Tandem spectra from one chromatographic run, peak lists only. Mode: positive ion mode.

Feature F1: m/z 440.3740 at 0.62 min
# mz, Int. %
86.0951, 15.3
132.1012, 100.0
133.1051, 8.0
231.0839, 50.8
232.0910, 3.2
233.1469, 2.6
438.2341, 2.6

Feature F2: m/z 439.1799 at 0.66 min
# mz, Int. %
86.0950, 16.2
87.0904, 2.2
132.0732, 2.8
132.1014, 100.0
133.1042, 3.1
138.0156, 2.1
143.0361, 2.3
154.0842, 3.1
169.1090, 2.1
173.1231, 2.2
178.0597, 2.3
201.1249, 2.6
231.0834, 70.6
232.0860, 5.4
233.1511, 7.6
234.1412, 2.3
234.1559, 3.2
249.1003, 3.3
274.0986, 2.2
276.1546, 2.2
306.1693, 2.4
320.2076, 2.8

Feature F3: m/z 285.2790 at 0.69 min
# mz, Int. %
75.0405, 19.6
82.0714, 10.9
84.0789, 10.5
89.0585, 24.3
97.0213, 11.2
109.0997, 15.9
132.9522, 10.9
136.0673, 12.0
147.1204, 12.7
152.0576, 80.4
170.9939, 11.2
219.2097, 22.8
220.1588, 11.2
237.2320, 16.7
239.0240, 13.0
257.2479, 82.2
258.2551, 32.3
261.1577, 10.5
275.1243, 13.8
275.2559, 24.3
276.2698, 14.5
285.2807, 100.0

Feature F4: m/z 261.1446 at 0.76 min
# mz, Int. %
86.0947, 68.3
128.1093, 16.4
130.0519, 14.6
130.0826, 6.4
131.0540, 13.6
132.1044, 7.2
143.1195, 8.3
147.0725, 5.6
147.1111, 10.3
148.0582, 17.2
171.1096, 7.2
175.1068, 5.1
182.1171, 23.9
187.1388, 6.6
190.0734, 6.2
200.1274, 100.0
211.1218, 5.2
218.1396, 20.6
228.1223, 49.8
246.0907, 6.2
246.1344, 70.5
261.1455, 71.3

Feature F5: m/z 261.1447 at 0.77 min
# mz, Int. %
86.0943, 55.5
118.0841, 8.6
128.1038, 5.9
129.1008, 10.7
131.0580, 9.2
143.1166, 22.1
145.0588, 6.8
147.1094, 13.3
148.0586, 24.1
171.0737, 7.2
171.1107, 18.2
182.1160, 14.2
190.0662, 4.9
200.1278, 79.8
218.1393, 23.1
228.1242, 43.3
243.1336, 4.9
244.1301, 6.7
245.2232, 4.9
246.1328, 100.0
251.1534, 6.5
261.1452, 80.0

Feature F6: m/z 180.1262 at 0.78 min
# mz, Int. %
85.0805, 22.6
86.0925, 82.4
116.0701, 28.3
126.0598, 15.1
127.0372, 13.8
129.1034, 14.5
130.0890, 17.0
133.0625, 17.0
136.0763, 38.4
139.9639, 30.2
140.1049, 14.5
143.9564, 14.5
147.1151, 37.1
156.0737, 21.4
157.1187, 33.3
158.0900, 29.5
162.0767, 15.7
163.0247, 14.5
163.0542, 26.4
165.0552, 16.4
174.1317, 14.5
175.1164, 100.0

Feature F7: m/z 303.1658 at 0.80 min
# mz, Int. %
89.0564, 13.4
110.0708, 37.7
116.0685, 22.7
127.9966, 13.4
129.0982, 15.9
133.0621, 56.7
143.0780, 14.0
143.1167, 24.0
171.1097, 13.7
173.1303, 76.3
186.0895, 19.9
186.1257, 14.0
187.0727, 15.0
189.0867, 16.8
201.1211, 99.7
246.1228, 17.8
257.2530, 28.0
284.2626, 20.3
285.1510, 13.1
285.2791, 100.0
286.1346, 15.3
287.1502, 13.1

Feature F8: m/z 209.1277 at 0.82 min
# mz, Int. %
84.0421, 21.8
84.0759, 10.9
86.0940, 26.0
87.0991, 6.7
102.0536, 8.7
115.0872, 7.5
117.0859, 6.7
129.0671, 14.8
129.0991, 8.4
130.0975, 7.5
137.9607, 6.7
140.0818, 7.3
145.0468, 6.7
152.1046, 6.7
152.9508, 8.1
158.0877, 12.6
165.1124, 8.7
175.1192, 62.8
176.1274, 9.5
197.1277, 21.2
200.1242, 100.0
209.1270, 31.8

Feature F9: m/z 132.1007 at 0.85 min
# mz, Int. %
80.9937, 3.8
84.9592, 10.9
86.0938, 90.7
87.0969, 15.2
92.0402, 2.5
108.9850, 3.3
129.0314, 4.1
132.1007, 100.0

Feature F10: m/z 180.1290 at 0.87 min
# mz, Int. %
84.0779, 11.4
86.0940, 100.0
116.0669, 14.9
120.0780, 11.4
124.9892, 13.6
129.0999, 24.6
130.0915, 14.9
135.0618, 9.6
136.9499, 7.0
147.1093, 70.2
149.0769, 12.7
156.0736, 11.4
156.1171, 10.5
157.1343, 24.1
158.1347, 10.5
160.9562, 8.8
161.9502, 9.2
165.0566, 14.5
173.0972, 7.9
175.1177, 83.3
180.1277, 49.6

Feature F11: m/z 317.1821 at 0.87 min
# mz, Int. %
84.0768, 53.7
86.0938, 62.8
120.0788, 52.9
133.0588, 67.8
147.0547, 31.4
154.0884, 33.9
157.1326, 81.0
171.1141, 41.3
175.1223, 52.1
183.1122, 47.9
185.1250, 82.6
187.1071, 56.2
196.0909, 43.8
201.1208, 100.0
202.0784, 41.3
215.1386, 57.0
229.1264, 34.7
247.0656, 32.2
300.1526, 51.2
307.6802, 43.8
315.1804, 58.7
317.1863, 83.5

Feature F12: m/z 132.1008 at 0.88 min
# mz, Int. %
86.0943, 62.3
87.0216, 2.3
87.0950, 3.6
88.0358, 5.0
102.9698, 3.1
103.9753, 1.6
104.0126, 2.9
113.0597, 2.7
122.0186, 3.0
132.1006, 100.0

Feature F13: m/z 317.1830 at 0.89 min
# mz, Int. %
86.0963, 30.6
116.0681, 26.0
133.0578, 51.0
143.1147, 23.5
145.0639, 19.4
147.0751, 34.2
148.0614, 19.9
155.0451, 18.4
157.1382, 25.5
175.1145, 23.5
183.1100, 25.0
185.1246, 30.6
187.1421, 19.9
201.1144, 32.7
215.1426, 23.5
229.1194, 26.0
246.1423, 19.9
299.1905, 24.5
300.1267, 28.6
308.1662, 18.9
315.2035, 43.4
317.1831, 100.0

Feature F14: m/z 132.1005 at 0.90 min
# mz, Int. %
75.0187, 2.9
86.0943, 76.7
87.0962, 4.9
90.0523, 2.7
114.0415, 3.1
117.9865, 3.0
132.1005, 100.0

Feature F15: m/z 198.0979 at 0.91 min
# mz, Int. %
84.0783, 11.1
110.0690, 9.7
111.9840, 7.6
116.9692, 7.3
123.0815, 9.2
127.0392, 6.6
130.0831, 9.4
132.9577, 13.7
145.0465, 7.1
150.9694, 15.1
151.9700, 6.4
152.9702, 6.8
155.9727, 30.4
156.0787, 8.3
156.9751, 10.9
157.9791, 7.8
158.0046, 11.1
161.0086, 7.6
173.9849, 100.0
174.9904, 9.0
177.0127, 10.1
181.1314, 17.7

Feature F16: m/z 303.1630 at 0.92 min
# mz, Int. %
84.0408, 13.7
84.0793, 14.5
86.0941, 22.2
110.0684, 43.0
116.0684, 14.2
128.1078, 14.5
129.0942, 16.4
133.0595, 33.7
136.0724, 11.8
143.1186, 39.5
149.0708, 12.1
173.1289, 100.0
174.0885, 12.3
175.1077, 28.8
186.0868, 19.5
187.0753, 16.4
189.0871, 18.9
199.1431, 14.5
201.1228, 90.4
246.1785, 15.3
257.2495, 54.8
285.2792, 63.6

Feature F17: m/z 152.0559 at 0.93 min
# mz, Int. %
88.9518, 8.6
106.0458, 10.9
108.9618, 8.6
110.0365, 15.8
112.9538, 7.7
113.9619, 7.7
128.9804, 12.7
131.0764, 10.0
136.0104, 16.7
137.0486, 11.3
140.9584, 9.1
149.0446, 10.9
152.0578, 100.0

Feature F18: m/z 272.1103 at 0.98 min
# mz, Int. %
86.0926, 4.4
89.0579, 4.9
110.0536, 5.8
137.0459, 9.8
155.0894, 4.9
156.0857, 8.3
169.0957, 4.9
173.0930, 12.6
175.0160, 4.3
182.0033, 4.3
182.0959, 4.6
187.1087, 4.8
190.9639, 4.8
198.9741, 5.2
200.0207, 7.1
209.0894, 4.3
245.1089, 4.9
248.1327, 4.6
263.0651, 6.3
265.1369, 5.1
270.1898, 6.4
272.1130, 100.0

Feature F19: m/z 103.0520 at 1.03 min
# mz, Int. %
102.0444, 10.0
102.0917, 3.0
103.0521, 100.0

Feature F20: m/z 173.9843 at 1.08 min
# mz, Int. %
86.0953, 22.6
88.0720, 9.8
99.0711, 15.0
100.0498, 15.0
112.1084, 9.4
115.0721, 13.2
118.0878, 10.3
120.0813, 14.1
128.1031, 11.5
129.1008, 12.0
129.9942, 11.1
130.0836, 14.5
132.9640, 16.7
142.9571, 14.1
143.1149, 8.5
150.1212, 14.5
155.9716, 13.2
159.0947, 14.5
164.0320, 9.8
165.1127, 12.4
167.9671, 10.3
173.9855, 100.0

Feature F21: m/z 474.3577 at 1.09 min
# mz, Int. %
120.0794, 65.8
121.0835, 3.0
131.0498, 3.8
137.0451, 3.6
166.0851, 100.0
167.0868, 12.0
171.0619, 2.4
301.1712, 2.2
308.1299, 2.4

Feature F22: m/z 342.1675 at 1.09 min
# mz, Int. %
88.0352, 15.8
119.9807, 15.4
126.0539, 19.9
129.1000, 34.8
143.1158, 23.1
147.0743, 28.5
147.1111, 23.5
156.1009, 16.3
172.0430, 18.1
181.1101, 15.4
187.1469, 24.9
199.1050, 25.8
202.1162, 23.1
227.1036, 87.8
244.1299, 45.2
246.1801, 18.6
281.2470, 15.8
283.2613, 15.8
326.6772, 19.9
331.1862, 17.7
335.1845, 17.2
340.2014, 100.0

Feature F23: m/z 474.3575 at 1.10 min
# mz, Int. %
120.0796, 50.1
121.0825, 5.2
129.0998, 2.1
166.0857, 100.0
167.0906, 11.2
272.1111, 2.2
472.2870, 4.1

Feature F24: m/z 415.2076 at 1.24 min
# mz, Int. %
120.0772, 9.0
120.1173, 4.6
126.0545, 38.2
127.0374, 9.0
137.0444, 63.9
138.0535, 10.2
139.0597, 4.9
144.0632, 30.3
145.0649, 4.6
166.0851, 12.5
168.0627, 8.3
186.0767, 41.9
187.1076, 7.8
204.0853, 87.8
240.0566, 5.3
250.1289, 100.0
251.1327, 12.8
253.0899, 9.0
297.1544, 6.0
331.2597, 4.9
369.1117, 6.1
413.2177, 8.6

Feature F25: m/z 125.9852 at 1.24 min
# mz, Int. %
81.0326, 10.2
84.0428, 6.5
84.9571, 100.0

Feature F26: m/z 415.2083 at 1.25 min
# mz, Int. %
120.0823, 9.1
126.0549, 9.3
127.0558, 5.6
129.0988, 6.1
137.0446, 45.4
138.0542, 14.3
144.0638, 18.4
167.0824, 3.9
168.0629, 6.0
186.0753, 11.5
187.1086, 15.8
200.1064, 6.3
204.0866, 100.0
205.0906, 8.0
249.1434, 4.6
250.0975, 3.8
250.1293, 68.6
251.1266, 4.1
251.1492, 5.9
328.0811, 5.1
337.1760, 3.7
413.2043, 10.1

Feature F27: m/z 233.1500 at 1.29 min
# mz, Int. %
84.0420, 7.6
86.0938, 10.4
106.0513, 2.9
116.0667, 3.2
119.0832, 2.4
132.1027, 6.8
150.9697, 4.0
158.0054, 2.3
162.9885, 2.3
164.9842, 6.8
172.0175, 2.7
175.0952, 2.9
184.1110, 3.2
187.1438, 19.5
188.1462, 5.4
189.1212, 2.3
191.9627, 2.4
212.0584, 2.3
214.1466, 2.6
215.1284, 4.2
219.0246, 3.0
233.1501, 100.0

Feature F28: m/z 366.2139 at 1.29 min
# mz, Int. %
110.0700, 21.2
157.1313, 14.1
164.1058, 10.6
168.0678, 14.9
200.1294, 18.6
203.0462, 10.9
203.1362, 17.8
204.1034, 13.0
229.1511, 46.9
230.1430, 15.9
232.1418, 12.7
235.1196, 18.8
281.1512, 38.5
311.1686, 32.6
329.1704, 56.5
330.1940, 25.7
337.2104, 14.9
339.2207, 21.8
347.1723, 38.7
348.1810, 13.8
348.2098, 12.2
366.2159, 100.0

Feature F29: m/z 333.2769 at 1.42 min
# mz, Int. %
129.1017, 23.5
170.1361, 10.6
175.1038, 14.6
189.0875, 10.0
190.0920, 13.8
228.1664, 11.2
229.1138, 10.6
229.1407, 13.8
230.1491, 10.0
235.0865, 11.7
245.9512, 9.7
287.2309, 13.2
288.2050, 11.2
291.1694, 10.6
299.1643, 25.2
306.0663, 10.3
324.0948, 11.7
330.1302, 10.3
331.2314, 19.5
331.2594, 100.0
331.6699, 14.3
333.2808, 63.6

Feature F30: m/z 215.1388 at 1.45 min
# mz, Int. %
84.0775, 6.9
112.0870, 6.9
116.0685, 47.0
118.0846, 15.0
129.1032, 9.8
132.9569, 15.0
145.0804, 9.5
150.1357, 7.4
150.9638, 8.4
155.9794, 17.7
168.9773, 8.4
169.1297, 7.1
173.9823, 10.8
175.9747, 8.2
191.9700, 25.1
192.1279, 11.6
192.9828, 7.1
198.0778, 8.2
201.1311, 8.7
202.1452, 9.0
209.9768, 19.8
215.1398, 100.0

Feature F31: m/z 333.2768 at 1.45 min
# mz, Int. %
86.0945, 10.0
93.0667, 8.6
126.0536, 8.4
129.1033, 9.3
134.1396, 8.6
161.0802, 8.2
179.1284, 12.2
187.1483, 10.2
195.1312, 8.6
200.1261, 9.3
201.1247, 17.9
217.0779, 10.2
235.1372, 9.7
286.2835, 9.1
289.1689, 8.0
299.1584, 10.6
301.1523, 8.9
314.6878, 17.5
315.1663, 12.8
331.2006, 8.2
331.2595, 55.3
333.2784, 100.0

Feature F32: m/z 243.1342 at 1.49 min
# mz, Int. %
84.0423, 32.8
84.0771, 24.7
86.0930, 70.5
99.0232, 11.8
127.0477, 31.7
129.0970, 13.3
132.0994, 42.1
137.0679, 12.9
143.1187, 14.4
158.0887, 22.5
175.1121, 15.9
181.0845, 11.1
196.1480, 12.5
197.1257, 53.1
198.0921, 14.8
201.9785, 14.0
214.1514, 18.4
215.9876, 11.4
216.1186, 11.8
222.7969, 13.6
231.0957, 19.2
243.1359, 100.0

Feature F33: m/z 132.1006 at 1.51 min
# mz, Int. %
86.0936, 88.0
87.1003, 11.8
113.9629, 5.0
122.0202, 2.7
132.1024, 100.0

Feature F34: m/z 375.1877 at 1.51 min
# mz, Int. %
84.0404, 21.9
86.0950, 40.5
118.0853, 43.4
129.1007, 12.0
130.0873, 16.4
167.0801, 16.9
183.0714, 12.0
189.1219, 51.8
195.0765, 12.8
228.1302, 27.2
229.1197, 19.8
240.0884, 15.7
241.0840, 14.9
242.1147, 18.3
242.1507, 16.9
245.0728, 16.4
357.1820, 27.2
358.1634, 25.8
373.1666, 16.9
373.2029, 25.8
373.2535, 13.0
375.1898, 100.0

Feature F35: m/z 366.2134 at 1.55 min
# mz, Int. %
86.0946, 9.6
110.0694, 54.3
136.0745, 10.8
162.1005, 4.0
204.0870, 4.4
205.1206, 11.2
212.1305, 9.6
229.1556, 64.2
230.1393, 21.0
235.1180, 23.2
236.1195, 7.5
247.1314, 8.4
281.1502, 18.9
302.1889, 5.0
311.1575, 5.3
329.1707, 25.2
330.1949, 16.1
338.2114, 4.1
347.1819, 24.1
348.2041, 21.0
349.2064, 5.1
366.2149, 100.0

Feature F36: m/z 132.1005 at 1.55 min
# mz, Int. %
86.0939, 98.2
90.0519, 5.0
122.0169, 3.6
130.0872, 4.2
132.1020, 100.0

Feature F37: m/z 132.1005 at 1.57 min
# mz, Int. %
84.0780, 4.8
86.0937, 84.6
87.0279, 4.0
90.0523, 3.1
114.0525, 2.7
132.1013, 100.0

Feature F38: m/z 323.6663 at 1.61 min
# mz, Int. %
84.0427, 15.5
84.0783, 8.8
102.0517, 16.4
104.0514, 45.2
127.0853, 14.7
129.1006, 17.5
130.0861, 14.3
147.1132, 26.8
155.0797, 24.8
173.0925, 9.9
175.0893, 13.2
183.0768, 9.8
201.0883, 13.2
226.1577, 8.8
238.1201, 7.9
244.1662, 100.0
245.1689, 16.5
314.1174, 48.3
315.1206, 7.9
315.2027, 55.6
316.2047, 9.3
323.6639, 12.4

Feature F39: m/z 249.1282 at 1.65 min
# mz, Int. %
84.0426, 12.2
84.0783, 35.0
86.0936, 41.9
110.0686, 30.0
120.0792, 47.8
129.1012, 29.0
130.0844, 21.8
130.1042, 9.9
136.0732, 14.8
147.1105, 16.2
150.0578, 47.3
156.0768, 9.5
175.1145, 15.0
183.1475, 10.3
204.0887, 10.0
209.1032, 14.5
230.0468, 9.0
231.1268, 8.2
238.1195, 10.1
240.1318, 9.8
243.7913, 16.0
249.1274, 100.0

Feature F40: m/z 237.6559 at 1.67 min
# mz, Int. %
84.0777, 10.5
86.0935, 10.7
102.0538, 2.2
113.0703, 2.2
115.0861, 2.4
116.0698, 5.8
120.0791, 100.0
121.0834, 8.7
129.1031, 9.3
130.0556, 2.2
141.1010, 2.5
143.1138, 3.0
147.1073, 2.2
158.0914, 3.7
175.1195, 11.3
185.1659, 8.7
193.1317, 4.3
198.1113, 2.4
203.0889, 2.4
208.1416, 2.4
213.1620, 5.6
230.1440, 2.9

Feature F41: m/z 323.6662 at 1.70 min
# mz, Int. %
84.0414, 8.0
102.0532, 6.9
104.0508, 38.7
127.0857, 5.5
129.1010, 7.6
130.0847, 6.5
147.1119, 15.1
155.0806, 19.0
173.0917, 10.2
175.0904, 7.8
183.0756, 11.7
201.0877, 6.7
226.1541, 6.2
244.1651, 100.0
245.1685, 11.6
291.1598, 7.9
314.1170, 40.7
314.6608, 6.5
315.1200, 7.8
315.2025, 47.6
316.2054, 8.0
323.6662, 6.2

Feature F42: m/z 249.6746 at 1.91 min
# mz, Int. %
86.0942, 100.0
87.0971, 8.3
112.0846, 4.6
115.0834, 4.6
116.0697, 4.5
129.0996, 2.3
130.0923, 3.1
140.0789, 5.6
158.0920, 6.7
175.1186, 48.2
176.1228, 5.5
185.0993, 3.3
199.1806, 80.8
200.1835, 12.2
213.1244, 2.1
227.1756, 31.5
228.1788, 3.6

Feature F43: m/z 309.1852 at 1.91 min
# mz, Int. %
84.0790, 7.5
86.0939, 100.0
87.0961, 7.0
110.0692, 6.5
115.0843, 6.0
120.0793, 11.8
129.1012, 15.0
173.1305, 13.6
175.1192, 14.5
187.1423, 11.1
197.1307, 7.1
201.1222, 9.2
215.1380, 17.1
269.1249, 8.2
272.1496, 13.4
290.1592, 38.0
299.6813, 6.3
300.1791, 9.5
300.6803, 7.6
304.1612, 9.0
307.1856, 5.9
309.1869, 32.6

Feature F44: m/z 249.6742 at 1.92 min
# mz, Int. %
84.0792, 2.1
86.0941, 100.0
87.0969, 7.1
115.0844, 4.4
116.0686, 4.5
129.1028, 2.6
130.0956, 3.3
140.0796, 5.1
157.1052, 2.1
158.0912, 6.1
175.1184, 42.5
176.1181, 5.1
199.1804, 93.6
200.1838, 12.4
212.1404, 2.5
227.1753, 35.2
228.1779, 5.8

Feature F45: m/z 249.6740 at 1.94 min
# mz, Int. %
84.0791, 3.3
86.0943, 100.0
87.0956, 5.2
112.0843, 5.0
115.0863, 3.3
116.0683, 3.9
129.0995, 2.8
130.0945, 5.3
140.0823, 6.3
156.0766, 2.6
158.0924, 8.2
175.1183, 51.1
176.1195, 3.3
185.0726, 3.5
199.1804, 80.7
200.1864, 9.4
212.1416, 2.7
213.1201, 2.4
227.1756, 29.1
228.1806, 4.5
248.1008, 2.2

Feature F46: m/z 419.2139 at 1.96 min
# mz, Int. %
84.0417, 7.9
102.0527, 12.1
126.0525, 6.8
129.1035, 5.6
132.1009, 22.9
155.0800, 6.7
173.0915, 34.6
173.1282, 27.4
189.0881, 10.2
189.1210, 5.7
201.0870, 43.0
201.1216, 9.4
203.1026, 11.0
217.0831, 9.4
219.1347, 100.0
220.1370, 8.8
288.1190, 24.7
302.1340, 8.2
330.1663, 5.4
401.2041, 23.9
417.2339, 18.6
419.2149, 60.8

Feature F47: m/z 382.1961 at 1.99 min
# mz, Int. %
86.0943, 33.7
102.0532, 15.7
110.0699, 21.2
120.0790, 27.9
129.1000, 21.2
132.1004, 28.5
136.0751, 13.4
173.1279, 100.0
175.1171, 29.2
201.1230, 94.1
202.1265, 12.8
215.1372, 17.3
216.0980, 25.0
219.1343, 38.5
253.1165, 26.2
261.1422, 60.2
297.1454, 19.4
325.1803, 13.8
330.6773, 25.1
375.7085, 17.3
380.2128, 77.0
382.2000, 44.2

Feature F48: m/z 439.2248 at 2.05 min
# mz, Int. %
86.0942, 5.2
110.0696, 10.5
136.0742, 4.1
143.1163, 19.2
171.1116, 22.5
183.1474, 3.8
199.1058, 6.0
199.1416, 3.9
212.1019, 5.1
215.1392, 12.2
221.1033, 4.9
227.1036, 10.3
267.1100, 3.8
354.1717, 100.0
354.6749, 32.6
355.1748, 4.1
356.1451, 6.3
389.6902, 6.2
396.1499, 7.1
424.1471, 6.0
437.2206, 3.8
439.2275, 25.6

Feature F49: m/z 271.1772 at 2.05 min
# mz, Int. %
84.0785, 19.5
86.0940, 100.0
87.0960, 5.5
110.0696, 11.0
116.0687, 7.4
127.0850, 29.0
129.0979, 9.9
136.0716, 4.5
143.1185, 6.2
147.1091, 15.9
155.0799, 15.7
158.0927, 7.4
165.1114, 4.5
171.1137, 18.7
172.1165, 6.3
173.0862, 4.4
175.0880, 6.1
175.1168, 15.9
186.1242, 46.5
187.1393, 5.4
221.1397, 5.1
271.1759, 36.6

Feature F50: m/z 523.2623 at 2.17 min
# mz, Int. %
84.0770, 3.7
86.0945, 9.0
129.0988, 4.2
132.0748, 9.4
217.1186, 100.0
218.1204, 11.1
226.0832, 5.7
226.1170, 3.6
243.1083, 9.0
244.1273, 5.6
341.1072, 4.1
358.1383, 3.2
463.7319, 7.3
464.2323, 3.5
514.2567, 13.6
514.7576, 8.2
515.2639, 4.0
520.2496, 4.2
520.2693, 3.8
521.2466, 6.4
521.2809, 8.8
523.2626, 99.7

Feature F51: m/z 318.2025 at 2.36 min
# mz, Int. %
84.0783, 32.7
86.0940, 74.9
104.0514, 19.8
116.0676, 18.5
120.0789, 27.4
129.1020, 30.8
130.0838, 9.2
132.0991, 12.4
143.1162, 17.0
150.0579, 13.6
159.1119, 56.4
171.1113, 11.3
173.1275, 100.0
187.1066, 41.5
201.1215, 82.9
227.1780, 11.3
231.1693, 13.2
298.1792, 9.1
310.1800, 29.6
316.1814, 13.5
316.2129, 12.0
318.2038, 50.6

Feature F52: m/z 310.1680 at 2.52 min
# mz, Int. %
84.0784, 12.7
86.0944, 10.1
104.0511, 100.0
105.0536, 5.3
110.0682, 3.9
120.0791, 20.7
129.0998, 26.0
130.0856, 13.8
136.0743, 5.7
147.1121, 30.2
181.0963, 3.9
201.1210, 4.6
217.1326, 16.7
226.1537, 9.5
244.1650, 81.2
245.1473, 12.4
286.1642, 4.3
296.8511, 4.2
300.1727, 4.8
302.8456, 7.2
303.1779, 5.8
310.1679, 89.9

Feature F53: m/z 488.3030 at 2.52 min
# mz, Int. %
84.0415, 3.3
84.0777, 4.3
86.0938, 7.3
120.0788, 4.7
129.1014, 28.9
136.0738, 8.3
143.0804, 3.3
175.1179, 4.7
191.0852, 4.2
212.1379, 3.7
213.1217, 3.3
215.1395, 4.7
230.1502, 10.8
233.1271, 5.5
243.1368, 3.4
256.1646, 3.6
261.1240, 4.1
329.2170, 7.9
486.2545, 3.7
486.2916, 4.5
486.7506, 2.9
488.3026, 100.0

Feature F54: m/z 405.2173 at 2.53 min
# mz, Int. %
86.0937, 100.0
104.0500, 18.9
120.0783, 26.3
129.1013, 34.7
136.0726, 20.7
143.1171, 64.3
171.1118, 52.7
201.1228, 20.7
203.1219, 29.2
215.1410, 21.7
227.1742, 15.3
231.1168, 32.7
233.1498, 80.9
249.1243, 27.3
284.1954, 77.8
288.1345, 19.8
323.1967, 26.4
371.2159, 24.2
385.2474, 33.2
389.2287, 15.3
403.2564, 63.2
405.2186, 48.6

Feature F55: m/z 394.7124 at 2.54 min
# mz, Int. %
84.0428, 28.7
84.0783, 19.2
86.0939, 94.6
102.0535, 30.4
116.0689, 16.2
120.0794, 29.0
129.1004, 44.0
132.1004, 100.0
136.0748, 24.0
166.0849, 26.4
175.1185, 18.1
201.1237, 22.7
229.1205, 14.9
241.0821, 13.9
241.1292, 31.2
243.1352, 35.8
258.1567, 16.8
261.1447, 15.5
286.1522, 34.2
371.2399, 28.3
392.8683, 44.8
393.2061, 53.2

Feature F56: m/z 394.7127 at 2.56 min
# mz, Int. %
84.0426, 29.1
84.0789, 24.4
86.0945, 100.0
102.0530, 43.3
120.0780, 35.3
129.1011, 55.0
130.0514, 17.9
132.1007, 95.7
166.0866, 17.7
201.1242, 20.8
228.1343, 20.6
229.1171, 28.7
241.1312, 29.6
243.1342, 37.5
244.1700, 15.8
261.1486, 16.2
269.1193, 15.7
286.1492, 32.0
371.2404, 30.7
392.8718, 31.1
393.1589, 14.7
393.2083, 56.4

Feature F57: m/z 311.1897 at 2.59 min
# mz, Int. %
86.0936, 36.8
104.0508, 40.9
110.0693, 23.6
116.0711, 5.5
120.0793, 13.5
129.1007, 7.4
147.1105, 5.3
157.1330, 100.0
158.1347, 11.0
162.1048, 8.5
166.0601, 15.8
181.1059, 6.5
185.1272, 35.1
207.1240, 9.1
217.1349, 9.0
219.1303, 4.5
235.1186, 36.3
236.1210, 4.8
244.1659, 20.5
286.1665, 5.2
306.1592, 7.0
311.1866, 7.6

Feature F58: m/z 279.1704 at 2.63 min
# mz, Int. %
84.0791, 5.7
86.0944, 100.0
87.0983, 8.2
88.0198, 2.8
120.0794, 15.8
121.0829, 3.3
131.0653, 2.5
132.1002, 2.9
166.0829, 18.1
170.0580, 2.2
201.1260, 2.7
232.0972, 2.2
234.1721, 2.5
244.0969, 5.5
262.1503, 2.2
263.1634, 3.4
279.1720, 56.5

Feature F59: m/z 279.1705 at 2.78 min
# mz, Int. %
84.0797, 3.0
86.0945, 65.5
97.0996, 2.8
105.0539, 2.4
116.0692, 2.6
120.0791, 100.0
121.0796, 5.3
130.0695, 3.2
132.0127, 2.6
132.0988, 3.7
149.0600, 3.4
152.0460, 3.1
161.0615, 4.0
166.0866, 15.7
178.0877, 3.4
180.0868, 3.4
213.1562, 2.4
216.1370, 3.8
233.1675, 3.4
266.0931, 10.8
266.1266, 2.4
279.1711, 56.6

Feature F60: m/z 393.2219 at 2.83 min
# mz, Int. %
86.0938, 60.2
120.0788, 19.2
128.1057, 61.2
129.1065, 10.9
136.0750, 11.5
185.1645, 16.6
200.0688, 10.0
213.1621, 12.6
226.1213, 9.6
228.1335, 28.3
230.1389, 9.9
231.1689, 20.9
234.1232, 12.8
244.1292, 11.6
263.1393, 13.0
273.1803, 99.5
274.1811, 13.4
280.1288, 19.0
285.1773, 12.8
309.1806, 8.8
372.2224, 10.6
393.2205, 100.0

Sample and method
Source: Mus musculus
Instrument: maXis
Preparation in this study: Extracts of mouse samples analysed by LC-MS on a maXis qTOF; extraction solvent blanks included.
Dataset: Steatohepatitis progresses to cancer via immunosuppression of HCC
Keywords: HCC, NAFLD, NASH
